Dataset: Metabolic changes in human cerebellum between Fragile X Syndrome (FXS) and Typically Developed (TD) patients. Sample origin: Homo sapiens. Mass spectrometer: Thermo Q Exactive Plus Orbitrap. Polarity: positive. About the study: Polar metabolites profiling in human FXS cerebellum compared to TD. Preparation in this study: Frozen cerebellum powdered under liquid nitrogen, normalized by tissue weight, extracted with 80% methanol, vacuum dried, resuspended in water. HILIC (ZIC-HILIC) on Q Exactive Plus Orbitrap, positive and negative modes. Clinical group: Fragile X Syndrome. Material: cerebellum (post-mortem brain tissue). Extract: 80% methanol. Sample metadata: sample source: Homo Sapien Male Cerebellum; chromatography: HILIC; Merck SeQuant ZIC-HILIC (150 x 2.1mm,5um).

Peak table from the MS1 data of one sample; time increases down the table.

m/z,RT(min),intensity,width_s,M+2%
211.096,14.68,1.8e4,10,-
136.112,14.70,2.8e4,123,-
286.212,14.70,2.1e4,13,-
197.117,14.70,1.8e4,29,-
437.345,14.73,2.8e4,45,-
300.253,14.73,2.6e4,57,-
336.310,14.73,2.3e4,25,-
533.387,14.73,2.3e4,17,-
167.118,14.73,2.2e4,13,-
96.064,14.73,2.2e4,6,-
184.181,14.73,2.0e4,15,-
226.180,14.73,2.0e4,19,-
137.071,14.73,1.9e4,20,-
82.014,14.75,3.4e4,112,-
239.128,14.75,2.6e4,36,-
107.967,14.75,2.6e4,67,-
154.123,14.75,2.4e4,19,-
282.929,14.75,2.1e4,10,-
253.216,14.77,1.9e4,46,-
184.920,14.77,1.9e4,10,-
166.065,14.80,2.2e4,12,-
399.250,14.80,2.2e4,30,-
105.045,14.80,1.9e4,9,-
230.139,14.82,2.5e4,45,-
74.090,14.82,2.4e4,17,-
255.232,14.85,2.8e4,39,-
212.033,14.85,2.6e4,28,-
272.222,14.85,2.2e4,32,-
123.080,14.85,2.0e4,38,-
342.139,14.85,1.9e4,12,-
181.059,14.85,1.9e4,12,-
159.157,14.85,1.8e4,29,-
143.118,14.87,2.9e4,61,-
125.096,14.87,1.9e4,20,-
187.108,14.87,1.8e4,12,-
222.149,14.87,1.8e4,22,-
227.164,14.90,2.5e4,74,-
119.090,14.90,2.3e4,25,-
370.201,14.90,1.9e4,17,-
201.992,14.90,1.9e4,23,-
160.108,14.92,2.8e4,20,-
117.066,14.94,3.2e4,147,-
169.097,14.94,2.6e4,26,-
98.060,14.94,2.1e4,13,-
214.144,14.94,1.9e4,44,-
74.095,14.97,5.0e4,32,-
126.103,14.97,2.6e4,102,-
187.144,14.97,1.9e4,7,-
157.086,14.97,1.9e4,10,-
112.018,14.99,3.1e4,38,-
120.066,14.99,2.3e4,33,-
187.096,14.99,2.1e4,16,-
203.184,14.99,1.8e4,25,-
260.947,14.99,1.7e4,15,-
157.097,15.02,2.6e4,141,-
211.133,15.02,2.3e4,16,-
139.941,15.04,2.4e4,20,-
302.196,15.04,2.2e4,23,-
136.076,15.04,2.2e4,42,-
213.112,15.04,2.1e4,12,-
166.065,15.04,2.0e4,13,-
127.075,15.04,1.8e4,10,-
146.154,15.04,1.7e4,12,-
216.878,15.04,1.7e4,15,-
184.170,15.06,2.9e4,67,-
138.091,15.06,2.8e4,113,-
182.190,15.06,2.8e4,70,-
190.050,15.06,2.6e4,94,-
390.348,15.06,2.4e4,12,-
232.154,15.06,2.3e4,16,-
219.186,15.09,2.1e4,7,-
796.540,15.09,2.1e4,25,-
290.269,15.09,1.9e4,28,-
249.893,15.09,1.9e4,17,-
134.118,15.09,1.9e4,15,-
132.077,15.11,2.9e4,28,-
228.123,15.11,2.6e4,10,-
213.148,15.11,2.5e4,89,-
300.217,15.11,2.4e4,48,-
198.149,15.11,2.2e4,12,-
114.105,15.11,1.8e4,31,-
182.118,15.14,2.3e4,20,-
239.128,15.14,2.2e4,10,-
226.180,15.14,1.5e4,6,-
249.929,15.16,3.3e4,182,-
199.133,15.16,2.5e4,41,-
138.055,15.16,2.2e4,17,-
167.118,15.16,1.8e4,9,-
173.165,15.19,2.7e4,48,-
420.332,15.19,2.1e4,10,-
196.133,15.19,1.9e4,25,-
218.138,15.19,1.8e4,6,-
184.133,15.21,2.7e4,38,-
143.011,15.21,2.4e4,13,-
166.975,15.21,1.8e4,19,-
133.975,15.23,2.2e4,36,-
246.170,15.23,1.8e4,23,-
151.097,15.26,1.3e5,321,-
97.065,15.26,2.8e4,67,-
198.185,15.26,2.4e4,44,-
759.221,15.26,1.9e4,10,-
151.075,15.26,1.8e4,15,-
267.174,15.28,4.9e4,383,-
255.232,15.28,2.9e4,42,-
194.154,15.28,2.8e4,52,-
300.906,15.28,2.4e4,38,-
197.165,15.28,2.1e4,32,-
155.957,15.31,2.0e4,51,-
142.098,15.31,1.9e4,31,-
204.123,15.31,1.7e4,20,-
286.958,15.33,2.3e4,13,-
151.087,15.33,2.0e4,32,-
758.220,15.36,2.6e4,54,-
112.018,15.36,2.5e4,26,-
140.082,15.36,2.5e4,32,-
216.878,15.36,2.2e4,17,-
213.947,15.36,1.8e4,12,-
192.138,15.38,3.5e4,78,-
238.952,15.38,2.1e4,16,-
169.122,15.38,2.1e4,35,-
336.311,15.38,1.9e4,15,-
252.144,15.38,1.6e4,16,-
294.206,15.40,2.8e4,113,-
219.174,15.40,2.8e4,73,-
796.540,15.40,2.8e4,7,-
182.118,15.40,2.2e4,17,-
290.269,15.40,2.1e4,13,-
753.518,15.40,2.1e4,36,-
370.201,15.40,2.1e4,33,-
128.082,15.40,1.8e4,13,-
137.096,15.40,1.5e4,12,-
198.124,15.43,1.7e4,25,-
249.893,15.45,1.7e4,7,-
184.920,15.48,1.8e4,46,-
198.149,15.48,1.8e4,12,-
173.129,15.48,1.7e4,19,-
212.128,15.50,2.5e4,41,-
256.175,15.50,2.2e4,32,-
248.895,15.50,2.2e4,41,-
235.080,15.50,2.1e4,32,-
223.096,15.50,2.1e4,31,-
294.227,15.50,2.1e4,49,-
188.107,15.50,2.1e4,12,-
246.863,15.52,2.4e4,17,-
536.165,15.52,2.4e4,36,-
201.160,15.52,2.3e4,13,-
184.170,15.52,2.1e4,28,-
238.952,15.52,2.0e4,19,-
173.165,15.52,1.9e4,7,-
100.040,15.55,2.8e4,73,-
288.196,15.55,2.5e4,16,-
82.014,15.57,3.2e4,80,-
183.186,15.57,2.3e4,44,-
155.047,15.57,2.1e4,35,-
203.184,15.57,1.9e4,10,-
156.984,15.57,1.7e4,32,-
308.007,15.60,3.2e4,139,-
123.080,15.60,2.5e4,46,-
256.263,15.60,2.4e4,54,-
134.118,15.60,2.2e4,13,-
219.027,15.60,1.6e4,26,-
251.200,15.62,2.4e4,26,-
87.045,15.62,2.3e4,76,-
201.112,15.62,2.2e4,31,-
237.955,15.62,2.1e4,26,-
192.920,15.65,2.1e4,29,-
282.929,15.65,1.8e4,23,-
230.139,15.67,2.9e4,36,-
143.011,15.67,2.7e4,30,-
309.041,15.67,2.5e4,32,-
136.087,15.67,2.3e4,35,-
127.075,15.67,1.7e4,10,-
147.065,15.69,3.1e4,158,-
142.098,15.69,2.1e4,15,-
253.216,15.69,2.0e4,10,-
232.154,15.69,1.9e4,10,-
160.108,15.72,2.7e4,31,-
240.143,15.72,2.6e4,41,-
300.253,15.72,2.4e4,32,-
88.078,15.74,1.1e5,7,-
136.112,15.74,2.7e4,33,-
141.051,15.74,2.5e4,84,-
251.070,15.74,1.7e4,12,-
171.100,15.77,2.7e4,45,-
120.089,15.77,2.3e4,74,-
198.185,15.77,2.2e4,12,-
166.046,15.77,2.2e4,138,-
120.066,15.77,1.9e4,29,-
304.248,15.77,1.6e4,15,-
239.106,15.79,2.6e4,60,-
316.285,15.79,2.2e4,20,-
137.096,15.79,2.1e4,25,-
169.086,15.79,2.0e4,44,-
211.133,15.79,1.9e4,25,-
248.895,15.79,1.8e4,9,-
171.157,15.81,2.9e4,16,-
185.128,15.81,2.5e4,45,-
209.154,15.81,2.0e4,15,-
216.878,15.86,2.2e4,7,-
223.169,15.86,2.1e4,15,-
185.117,15.89,2.8e4,44,-
137.025,15.89,2.6e4,81,-
74.091,15.89,2.5e4,23,-
132.077,15.89,1.8e4,10,-
758.221,15.91,2.6e4,23,-
143.118,15.91,2.4e4,10,-
237.944,15.91,2.1e4,23,-
165.102,15.91,1.9e4,10,-
124.041,15.94,5.2e4,135,-
213.947,15.94,2.5e4,19,-
183.186,15.94,2.4e4,17,-
124.044,15.94,2.2e4,20,-
390.348,15.94,2.2e4,9,-
144.065,15.96,2.8e4,38,-
173.165,15.96,2.8e4,38,-
610.183,15.96,2.3e4,45,-
123.080,15.96,2.0e4,15,-
227.201,15.96,1.9e4,20,-
246.863,15.96,1.8e4,12,-
128.144,15.98,2.3e4,15,-
223.096,15.98,2.2e4,9,-
147.085,15.98,2.1e4,36,-
197.165,15.98,1.8e4,13,-
216.160,16.01,2.7e4,131,-
166.065,16.01,2.7e4,15,-
536.165,16.01,2.7e4,29,-
187.108,16.01,2.0e4,13,-
226.180,16.03,2.0e4,9,-
138.907,16.03,2.0e4,17,-
212.081,16.06,2.4e4,35,-
204.123,16.06,2.0e4,12,-
288.196,16.06,1.8e4,16,-
370.234,16.06,1.6e4,12,-
294.206,16.06,1.6e4,12,-
235.080,16.08,2.5e4,16,-
248.895,16.08,2.1e4,13,-
222.149,16.08,1.9e4,9,-
253.180,16.11,2.2e4,45,-
198.185,16.11,2.2e4,19,-
272.258,16.11,2.1e4,12,-
173.156,16.11,2.1e4,12,-
176.092,16.15,3.1e4,173,-
302.196,16.15,2.6e4,19,-
155.957,16.15,2.2e4,28,-
136.112,16.18,2.3e4,19,-
88.080,16.18,2.3e4,15,-
131.082,16.18,2.1e4,13,-
230.139,16.18,2.1e4,22,-
120.066,16.18,2.0e4,16,-
206.083,16.20,3.2e4,282,-
185.128,16.20,2.3e4,12,-
184.170,16.20,2.3e4,19,-
190.050,16.20,2.2e4,20,-
216.878,16.20,2.1e4,16,-
150.991,16.20,2.1e4,19,-
212.149,16.23,2.0e4,10,-
146.154,16.25,1.9e4,17,-
300.253,16.30,2.1e4,13,-
151.087,16.30,1.9e4,12,-
96.064,16.32,2.1e4,22,-
201.112,16.32,1.6e4,19,-
278.202,16.32,1.6e4,17,-
182.190,16.35,1.9e4,13,-
146.037,16.35,1.8e4,10,-
